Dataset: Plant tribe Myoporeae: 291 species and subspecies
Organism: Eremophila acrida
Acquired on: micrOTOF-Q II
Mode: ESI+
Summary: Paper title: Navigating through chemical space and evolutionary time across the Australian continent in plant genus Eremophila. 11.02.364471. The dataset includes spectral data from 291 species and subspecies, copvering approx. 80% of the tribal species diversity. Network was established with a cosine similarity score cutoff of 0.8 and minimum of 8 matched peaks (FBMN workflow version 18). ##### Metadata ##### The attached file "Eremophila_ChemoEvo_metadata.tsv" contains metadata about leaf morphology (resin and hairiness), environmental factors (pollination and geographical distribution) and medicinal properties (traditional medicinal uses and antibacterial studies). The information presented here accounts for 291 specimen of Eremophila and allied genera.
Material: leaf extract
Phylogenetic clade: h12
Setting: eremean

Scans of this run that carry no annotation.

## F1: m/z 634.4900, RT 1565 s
Ion m/z|I(rel)
301.2144|1000
255.2135|767
283.2017|340
159.1138|281
95.0859|271
81.0709|257
121.1023|214
119.0822|197
256.2151|177
107.0842|161
109.1011|161
245.1496|142
133.1060|137
161.1351|135
135.1154|133
185.1341|131
123.1130|120
219.1377|116
149.1320|112
302.2239|104
105.0685|102
163.1502|101

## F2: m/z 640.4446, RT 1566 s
Ion m/z|I(rel)
579.4338|1000
580.4344|698
383.2202|433
323.1990|317
581.4406|139
384.2247|98
324.2018|96
638.3271|58

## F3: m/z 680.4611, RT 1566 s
Ion m/z|I(rel)
663.4539|1000
664.4498|716
607.3841|419
665.4629|167
551.3375|104
608.3820|72
653.5444|61
424.2519|54
609.4130|54
553.3735|52
609.3568|52
269.2277|46
614.9510|46

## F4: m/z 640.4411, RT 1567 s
Ion m/z|I(rel)
579.4371|1000
323.1965|508
580.4337|413
383.2174|386
384.2191|152
581.4545|138
324.2049|134

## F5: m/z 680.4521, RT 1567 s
Ion m/z|I(rel)
663.4537|1000
664.4533|564
607.3883|387
608.3920|168
551.3406|83
665.4616|80
665.5123|73
599.8605|52

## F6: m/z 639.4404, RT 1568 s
Ion m/z|I(rel)
579.4321|1000
383.2174|509
580.4402|438
323.1970|300
384.2245|93
324.2017|87
579.5843|79
581.4435|79
286.2256|51
629.5336|51
563.6061|50
511.7029|46

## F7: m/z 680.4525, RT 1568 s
Ion m/z|I(rel)
663.4507|1000
664.4526|568
663.5322|349
607.3967|341
608.3978|196
551.3435|157
665.4857|71
439.1826|64
666.7098|54

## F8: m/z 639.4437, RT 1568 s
Ion m/z|I(rel)
579.4346|1000
383.2168|693
323.1968|508
580.4431|471
384.2196|357
324.1898|104
107.0883|76
581.4292|74
637.4628|69
323.2933|64
151.1231|61
303.2643|57

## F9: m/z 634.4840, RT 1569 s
Ion m/z|I(rel)
255.2089|1000
301.2157|772
283.2076|333
109.0993|332
256.2160|306
119.0851|270
95.0855|250
149.1319|210
133.1007|202
161.1320|202
163.1506|193
121.0997|192
135.1118|192
105.0673|158
302.2185|148
157.1011|125
147.1181|124
97.0986|123
245.1571|118
265.1905|118
159.1165|117
107.0828|116

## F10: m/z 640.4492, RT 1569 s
Ion m/z|I(rel)
579.4385|1000
383.2188|864
323.1939|330
580.4409|320
384.2149|275
580.5160|254
581.4450|147
324.2026|102
324.2564|72
493.5950|66
373.2392|57
536.3752|57
568.2257|56

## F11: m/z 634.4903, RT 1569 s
Ion m/z|I(rel)
255.2099|1000
301.2147|788
283.2010|332
161.1308|328
256.2193|309
109.1009|293
159.1144|261
173.1294|243
149.1345|214
302.2207|211
119.0873|206
81.0716|202
133.1050|202
207.1354|197
199.1474|195
121.1009|185
95.0857|175
231.1368|145
135.1198|144
135.0797|140
265.2021|140
107.0877|127

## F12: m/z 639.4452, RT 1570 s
Ion m/z|I(rel)
383.2167|1000
579.4308|785
323.1979|374
580.4369|324
384.2227|232
324.1802|97
384.2864|86
581.4405|68
385.2755|55
144.0850|49

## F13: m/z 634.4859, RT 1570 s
Ion m/z|I(rel)
255.2096|1000
301.2128|690
119.0840|344
283.2085|217
135.1198|195
159.1165|192
302.2143|182
163.1457|157
149.1263|141
95.0875|129
256.2146|129
123.1171|124
245.1664|119
147.1122|118
105.0694|113
93.0674|111
109.1061|110
81.0699|108
151.0722|108
219.1382|108
133.1020|107
199.1500|106

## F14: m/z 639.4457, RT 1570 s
Ion m/z|I(rel)
383.2209|1000
579.4426|883
580.4486|449
384.2189|329
323.2048|256
579.5483|227
324.2122|102
581.4398|90
385.2186|77

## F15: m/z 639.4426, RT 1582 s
Ion m/z|I(rel)
579.4327|1000
580.4360|575
383.2329|209
383.2030|168
323.1855|94
579.6282|92
324.1972|91
111.1177|82
187.0659|73
581.4417|67
323.2302|65
475.5002|64
579.2595|64

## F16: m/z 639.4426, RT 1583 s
Ion m/z|I(rel)
579.4402|1000
580.4396|470
323.1931|110
383.2200|88
581.4388|79
579.6190|75
444.3141|40

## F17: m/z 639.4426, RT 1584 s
Ion m/z|I(rel)
579.4349|1000
580.4426|525
383.2157|84
581.4420|80
323.1978|63
637.4519|31
579.7439|31
159.1083|28

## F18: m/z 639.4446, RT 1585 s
Ion m/z|I(rel)
579.4391|1000
580.4477|328
581.4426|95
383.2166|67
323.2033|37
579.6469|32
580.6663|24
582.4758|23
266.2101|22
121.1053|21
302.2610|21
323.3074|21

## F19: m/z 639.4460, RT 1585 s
Ion m/z|I(rel)
579.4361|1000
580.4392|357
581.4370|87
323.1985|61
383.2131|42
383.3026|40
579.6194|35
325.2312|29
323.3316|23

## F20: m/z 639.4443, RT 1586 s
Ion m/z|I(rel)
579.4359|1000
580.4351|291
323.1980|70
581.4432|50
383.2153|44
615.5948|32
391.2993|21
324.1955|21

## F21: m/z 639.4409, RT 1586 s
Ion m/z|I(rel)
579.4359|1000
580.4371|485
383.2153|93
323.2049|91
581.4297|62
581.5339|43
559.3701|29
579.6925|27
579.7540|26
385.2371|26
169.1930|23

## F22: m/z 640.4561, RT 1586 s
Ion m/z|I(rel)
579.4360|1000
640.4637|896
580.4420|492
323.1955|115
581.4489|114
383.2052|102
383.2687|85
565.2515|37
384.2546|28

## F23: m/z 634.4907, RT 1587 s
Ion m/z|I(rel)
255.2092|1000
301.2165|528
283.2030|423
161.1335|297
145.1014|252
256.2136|243
199.1461|219
95.0856|213
81.0706|207
159.1152|202
163.1459|197
302.2184|196
121.1007|195
107.0854|178
119.0845|166
165.0899|157
109.0999|140
185.1321|132
135.1147|130
123.1173|127
105.0686|115
93.0703|112

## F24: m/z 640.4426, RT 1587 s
Ion m/z|I(rel)
579.4348|1000
580.4387|470
383.2180|279
323.2093|129
581.4386|107
384.2205|73
579.6110|48
606.3817|41
638.5540|39
317.1662|34
287.1911|30

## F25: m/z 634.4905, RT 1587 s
Ion m/z|I(rel)
255.2083|1000
301.2170|573
283.2055|492
119.0857|312
256.2145|244
161.1324|222
135.1174|202
81.0704|198
245.1496|185
159.1168|169
199.1514|167
165.0872|159
121.1040|155
107.0858|154
163.1461|141
109.0991|141
139.0744|131
145.1012|124
149.1365|123
302.2239|123
185.1302|119
193.1227|107

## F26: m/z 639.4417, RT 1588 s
Ion m/z|I(rel)
579.4315|1000
580.4415|535
383.2208|433
581.4458|132
323.1946|109
579.5898|100
384.2195|81
323.2346|81
96.0936|61
384.2843|50
386.2269|50

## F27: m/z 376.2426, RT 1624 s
Ion m/z|I(rel)
292.2068|1000
293.1930|937
302.1818|625
303.1914|446

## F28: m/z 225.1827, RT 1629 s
Ion m/z|I(rel)
207.1865|1000
95.0593|480
96.0644|259
208.1939|258
136.1083|97
109.0786|92
151.1224|87
165.1393|86
81.0390|65
128.9165|55
